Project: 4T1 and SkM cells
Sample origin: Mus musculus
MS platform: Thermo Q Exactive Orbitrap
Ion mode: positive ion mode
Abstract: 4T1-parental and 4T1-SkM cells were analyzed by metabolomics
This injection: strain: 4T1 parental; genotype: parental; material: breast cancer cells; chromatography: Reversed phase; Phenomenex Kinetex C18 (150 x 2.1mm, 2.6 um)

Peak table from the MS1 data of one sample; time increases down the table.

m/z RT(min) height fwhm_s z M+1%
648.567 0.66 1.4e5 2 - -
694.547 0.66 1.4e5 2 - -
788.477 0.66 1.4e5 2 - -
748.511 0.66 1.3e5 2 - -
620.546 0.66 1.3e5 1 - -
646.570 0.66 1.3e5 2 - -
670.565 0.66 1.3e5 1 - -
100.917 0.66 1.2e5 2 - -
175.119 0.66 1.2e5 4 - -
358.774 0.66 1.1e5 2 - -
846.438 0.66 1.1e5 1 - -
704.529 0.66 1.1e5 1 - -
528.656 0.66 1.0e5 2 - -
264.014 0.66 8.6e4 2 - -
636.588 0.66 8.5e4 2 - -
686.558 0.66 8.5e4 1 - -
191.040 0.66 8.0e4 2 - -
696.588 0.66 8.0e4 2 - -
592.605 0.66 7.7e4 1 - -
300.815 0.66 6.9e4 3 - -
664.528 0.67 3.7e5 2 - -
666.525 0.67 3.6e5 2 - -
494.646 0.67 3.4e5 2 - -
320.818 0.67 3.2e5 3 - -
610.564 0.67 3.2e5 1 - -
552.604 0.67 3.0e5 2 - -
780.445 0.67 2.9e5 1 - -
564.585 0.67 2.8e5 2 - -
668.522 0.67 2.7e5 1 - -
450.664 0.67 2.6e5 2 - -
784.439 0.67 2.5e5 1 - -
508.623 0.67 2.4e5 1 - -
662.530 0.67 2.4e5 1 - -
566.582 0.67 2.1e5 1 - -
624.540 0.67 2.1e5 1 - -
622.543 0.67 2.1e5 2 - -
550.654 0.67 2.1e5 2 - -
444.673 0.67 2.1e5 2 - -
552.652 0.67 2.0e5 2 - -
492.696 0.67 1.9e5 2 - -
610.610 0.67 1.8e5 2 - -
722.486 0.67 1.8e5 1 - -
494.693 0.67 1.7e5 2 - -
450.712 0.67 1.5e5 2 - -
602.574 0.67 1.5e5 1 - -
680.502 0.67 1.3e5 1 - -
784.486 0.67 1.3e5 1 - -
844.441 0.67 1.3e5 1 - -
778.448 0.67 1.2e5 1 - -
786.483 0.67 1.2e5 1 - -
502.632 0.67 1.2e5 1 - -
668.568 0.67 1.2e5 1 - -
452.709 0.67 1.1e5 3 - -
554.602 0.67 9.3e4 1 - -
568.578 0.67 8.8e4 1 - -
496.643 0.67 7.7e4 1 - -
205.068 0.68 3.6e5 3 - -
274.839 0.68 2.8e5 6 - -
576.678 0.68 2.5e5 3 - -
147.076 0.68 2.0e5 2 - -
276.836 0.68 2.0e5 5 - -
271.964 0.68 1.5e5 2 - -
120.065 0.68 1.2e5 2 - -
134.045 0.68 1.0e5 2 - -
694.593 0.68 9.8e4 2 - -
534.694 0.68 7.8e4 4 - -
120.102 0.68 6.8e4 2 - -
474.738 0.68 3.8e4 4 - -
130.050 0.68 4.3e5 3 - -
202.904 0.68 3.4e5 6 - -
518.720 0.68 3.4e5 4 - -
192.024 0.68 3.0e5 3 - -
516.723 0.68 2.8e5 3 - -
203.053 0.68 2.2e5 3 - -
578.675 0.68 1.7e5 3 - -
574.681 0.68 1.6e5 3 - -
520.717 0.68 1.5e5 6 - -
214.006 0.68 1.5e5 2 - -
170.042 0.68 1.5e5 3 - -
634.637 0.68 1.3e5 2 - -
311.983 0.68 1.3e5 2 - -
692.595 0.68 1.2e5 2 - -
532.697 0.68 7.1e4 2 - -
178.009 0.68 6.3e4 3 - -
670.614 0.68 5.6e4 1 - -
249.983 0.68 4.9e4 2 - -
400.806 0.69 4.3e5 5 - -
344.844 0.69 4.1e5 5 - -
496.738 0.69 3.1e5 5 - -
148.114 0.69 2.9e5 1 - -
402.803 0.69 2.7e5 6 - -
458.764 0.69 2.3e5 6 - -
460.761 0.69 2.3e5 6 - -
494.741 0.69 2.3e5 5 - -
358.821 0.69 2.0e5 4 - -
126.022 0.69 1.6e5 2 - -
440.776 0.69 1.3e5 5 - -
636.682 0.69 1.1e5 3 - -
264.911 0.69 1.1e5 4 - -
416.780 0.69 8.7e4 4 - -
